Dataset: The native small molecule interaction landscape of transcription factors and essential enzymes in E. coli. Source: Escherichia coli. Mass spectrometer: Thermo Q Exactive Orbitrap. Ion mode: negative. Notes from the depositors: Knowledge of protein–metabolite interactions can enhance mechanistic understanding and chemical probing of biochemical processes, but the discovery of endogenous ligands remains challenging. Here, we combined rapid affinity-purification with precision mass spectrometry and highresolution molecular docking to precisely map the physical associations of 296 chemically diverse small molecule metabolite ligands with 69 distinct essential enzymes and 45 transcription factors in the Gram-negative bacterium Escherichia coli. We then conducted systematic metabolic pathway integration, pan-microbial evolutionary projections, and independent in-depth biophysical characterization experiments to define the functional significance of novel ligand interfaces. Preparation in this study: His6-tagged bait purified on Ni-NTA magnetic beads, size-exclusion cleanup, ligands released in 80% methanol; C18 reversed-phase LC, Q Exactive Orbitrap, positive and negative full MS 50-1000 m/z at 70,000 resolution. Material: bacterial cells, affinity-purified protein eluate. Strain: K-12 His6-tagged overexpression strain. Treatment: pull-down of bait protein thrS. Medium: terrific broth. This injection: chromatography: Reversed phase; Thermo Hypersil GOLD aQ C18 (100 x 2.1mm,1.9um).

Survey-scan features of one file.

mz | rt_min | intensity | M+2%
749.761 | 1.11 | 3.9e5 | -
1107.295 | 1.11 | 3.8e5 | -
877.220 | 1.11 | 3.8e5 | -
673.794 | 1.11 | 3.7e5 | -
242.947 | 1.11 | 3.6e5 | -
1017.665 | 1.11 | 3.6e5 | -
1104.634 | 1.11 | 3.6e5 | -
1004.168 | 1.11 | 3.6e5 | -
942.707 | 1.11 | 3.5e5 | -
917.698 | 1.11 | 3.5e5 | -
1215.594 | 1.11 | 3.4e5 | -
408.883 | 1.11 | 3.4e5 | -
1222.600 | 1.11 | 3.3e5 | -
931.358 | 1.11 | 3.3e5 | -
951.185 | 1.11 | 3.3e5 | -
645.295 | 1.11 | 3.3e5 | -
957.711 | 1.11 | 3.2e5 | -
929.717 | 1.11 | 3.2e5 | -
726.776 | 1.11 | 3.2e5 | -
705.770 | 1.11 | 3.2e5 | -
216.968 | 1.11 | 3.1e5 | -
926.681 | 1.11 | 3.1e5 | -
1101.651 | 1.11 | 3.1e5 | -
811.734 | 1.11 | 2.9e5 | -
536.842 | 1.11 | 2.9e5 | -
212.986 | 1.11 | 2.9e5 | -
1268.572 | 1.11 | 2.9e5 | -
832.737 | 1.11 | 2.8e5 | -
1069.152 | 1.11 | 2.8e5 | -
1176.612 | 1.11 | 2.8e5 | -
1131.625 | 1.11 | 2.8e5 | -
794.746 | 1.11 | 2.7e5 | -
1032.644 | 1.11 | 2.7e5 | -
1250.593 | 1.11 | 2.7e5 | -
1057.152 | 1.11 | 2.6e5 | -
779.757 | 1.11 | 2.6e5 | -
856.739 | 1.11 | 2.5e5 | -
808.721 | 1.11 | 2.5e5 | -
1143.119 | 1.11 | 2.5e5 | -
822.054 | 1.11 | 2.5e5 | -
1182.606 | 1.11 | 2.4e5 | -
628.828 | 1.11 | 2.4e5 | -
700.273 | 1.11 | 2.4e5 | -
302.931 | 1.11 | 2.3e5 | -
282.940 | 1.11 | 2.2e5 | -
683.771 | 1.11 | 2.2e5 | -
1020.650 | 1.11 | 2.2e5 | -
626.809 | 1.11 | 2.1e5 | -
906.730 | 1.11 | 2.1e5 | -
809.392 | 1.11 | 2.1e5 | -
900.710 | 1.11 | 2.1e5 | -
734.791 | 1.11 | 2.1e5 | -
891.741 | 1.11 | 2.0e5 | -
1010.672 | 1.11 | 2.0e5 | -
156.954 | 1.11 | 2.0e5 | -
470.871 | 1.11 | 1.9e5 | -
1072.308 | 1.11 | 1.9e5 | -
1160.625 | 1.11 | 1.9e5 | -
1065.630 | 1.11 | 1.8e5 | -
400.867 | 1.13 | 2.3e7 | 1
334.896 | 1.13 | 1.8e7 | 2
612.796 | 1.13 | 1.2e7 | -
268.924 | 1.13 | 1.0e7 | -
440.860 | 1.13 | 8.8e6 | -
367.881 | 1.13 | 7.3e6 | -
546.824 | 1.13 | 7.2e6 | -
506.831 | 1.13 | 6.6e6 | -
294.903 | 1.13 | 6.5e6 | -
347.885 | 1.13 | 6.3e6 | -
122.966 | 1.13 | 5.0e6 | -
190.954 | 1.13 | 3.8e6 | -
256.926 | 1.13 | 2.9e6 | -
402.883 | 1.13 | 2.5e6 | -
468.854 | 1.13 | 2.1e6 | -
166.956 | 1.13 | 1.8e6 | -
579.809 | 1.13 | 1.7e6 | -
140.977 | 1.13 | 1.6e6 | -
144.974 | 1.13 | 1.3e6 | -
453.849 | 1.13 | 1.2e6 | -
368.383 | 1.13 | 8.1e5 | -
526.828 | 1.13 | 7.8e5 | -
692.781 | 1.13 | 7.0e5 | -
348.387 | 1.13 | 6.0e5 | -
694.757 | 1.13 | 6.0e5 | -
387.878 | 1.13 | 4.3e5 | -
588.834 | 1.13 | 3.9e5 | -
909.032 | 1.13 | 3.7e5 | -
430.878 | 1.13 | 3.7e5 | -
1078.644 | 1.13 | 3.6e5 | -
906.685 | 1.13 | 3.5e5 | -
1085.633 | 1.13 | 3.4e5 | -
804.742 | 1.13 | 3.4e5 | -
803.069 | 1.13 | 3.1e5 | -
855.724 | 1.13 | 3.1e5 | -
857.374 | 1.13 | 3.0e5 | -
966.343 | 1.13 | 2.9e5 | -
959.666 | 1.13 | 2.7e5 | -
838.722 | 1.13 | 2.5e5 | -
844.043 | 1.13 | 2.5e5 | -
580.311 | 1.13 | 2.5e5 | -
